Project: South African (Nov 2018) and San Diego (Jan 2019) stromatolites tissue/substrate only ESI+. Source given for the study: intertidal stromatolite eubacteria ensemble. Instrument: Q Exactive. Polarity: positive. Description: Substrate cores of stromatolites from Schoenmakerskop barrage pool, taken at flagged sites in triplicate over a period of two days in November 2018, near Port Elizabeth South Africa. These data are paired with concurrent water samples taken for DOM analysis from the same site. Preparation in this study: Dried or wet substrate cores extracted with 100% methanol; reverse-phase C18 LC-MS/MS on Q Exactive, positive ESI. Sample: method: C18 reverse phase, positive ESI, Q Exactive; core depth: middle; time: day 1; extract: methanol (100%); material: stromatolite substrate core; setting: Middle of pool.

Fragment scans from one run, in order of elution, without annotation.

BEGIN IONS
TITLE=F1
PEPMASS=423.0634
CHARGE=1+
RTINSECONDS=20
365.1052 100
203.0523 24
185.0419 11
80.9479 10
165.0007 3
END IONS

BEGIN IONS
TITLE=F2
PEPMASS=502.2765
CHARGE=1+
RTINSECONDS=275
458.2866 100
159.0043 34
399.2133 20
185.0978 14
161.0201 10
127.0322 10
125.0166 9
213.0141 7
126.0242 5
217.0707 5
184.0902 4
277.1801 4
85.0285 4
502.2776 4
215.0309 3
105.0005 3
231.0258 3
129.0478 2
END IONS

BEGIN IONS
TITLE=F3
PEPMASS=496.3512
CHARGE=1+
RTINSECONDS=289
184.0733 100
236.1492 15
86.0965 11
124.9997 6
478.3542 5
144.1021 3
104.1068 3
93.0697 2
100.1117 2
END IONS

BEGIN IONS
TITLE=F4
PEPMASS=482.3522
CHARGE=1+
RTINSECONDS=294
395.2769 100
482.3466 52
379.2812 18
341.2967 10
313.2730 5
242.9727 3
END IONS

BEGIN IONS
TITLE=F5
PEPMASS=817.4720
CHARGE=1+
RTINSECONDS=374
817.4709 100
373.1731 40
226.1047 23
467.2876 18
325.1528 9
188.0679 9
301.2637 2
524.6003 1
485.2962 1
180.8351 1
134.9626 1
123.8789 1
END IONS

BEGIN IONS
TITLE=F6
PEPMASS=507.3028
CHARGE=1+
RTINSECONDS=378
97.0284 100
507.3024 84
194.9995 28
237.0101 14
164.9890 5
104.9679 5
219.0001 3
138.9736 3
122.9783 2
END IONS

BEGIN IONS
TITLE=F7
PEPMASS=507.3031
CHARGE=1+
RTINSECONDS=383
97.0284 100
507.3033 75
194.9996 26
237.0101 12
164.9893 4
104.9679 4
138.9736 4
219.0010 3
END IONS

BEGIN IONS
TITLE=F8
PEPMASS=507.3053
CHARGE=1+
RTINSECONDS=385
97.0284 100
507.3073 85
194.9996 27
237.0105 17
164.9889 6
111.0439 5
203.0282 4
138.9737 3
218.9991 3
104.9678 3
131.0080 2
122.9785 2
349.2079 2
85.1013 2
END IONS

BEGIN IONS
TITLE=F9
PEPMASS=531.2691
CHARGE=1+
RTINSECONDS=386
531.2687 100
203.0292 10
221.0393 5
131.0078 5
373.2119 4
147.0026 3
251.0268 2
193.0215 2
88.9278 2
83.9230 1
308.9128 1
END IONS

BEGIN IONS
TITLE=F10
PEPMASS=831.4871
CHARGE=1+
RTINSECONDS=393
831.4860 100
387.1871 26
240.1201 19
467.2864 12
325.1524 10
188.0676 9
704.4335 4
518.4914 4
229.9326 3
91.0627 3
END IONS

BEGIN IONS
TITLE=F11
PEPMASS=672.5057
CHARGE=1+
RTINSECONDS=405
672.5056 100
218.1384 15
500.3935 13
554.4028 13
260.1499 13
236.1489 12
162.1121 8
416.2625 8
117.0788 8
482.3801 7
332.1711 7
493.8151 6
541.3939 5
411.3201 5
218.1586 5
END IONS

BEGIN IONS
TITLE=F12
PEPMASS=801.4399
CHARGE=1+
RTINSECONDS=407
801.4401 100
383.1595 11
659.3017 10
494.2248 7
188.0690 7
251.2087 7
311.1341 6
730.8870 6
569.8442 5
215.2461 5
100.9261 5
138.9549 5
186.1242 5
342.1027 5
END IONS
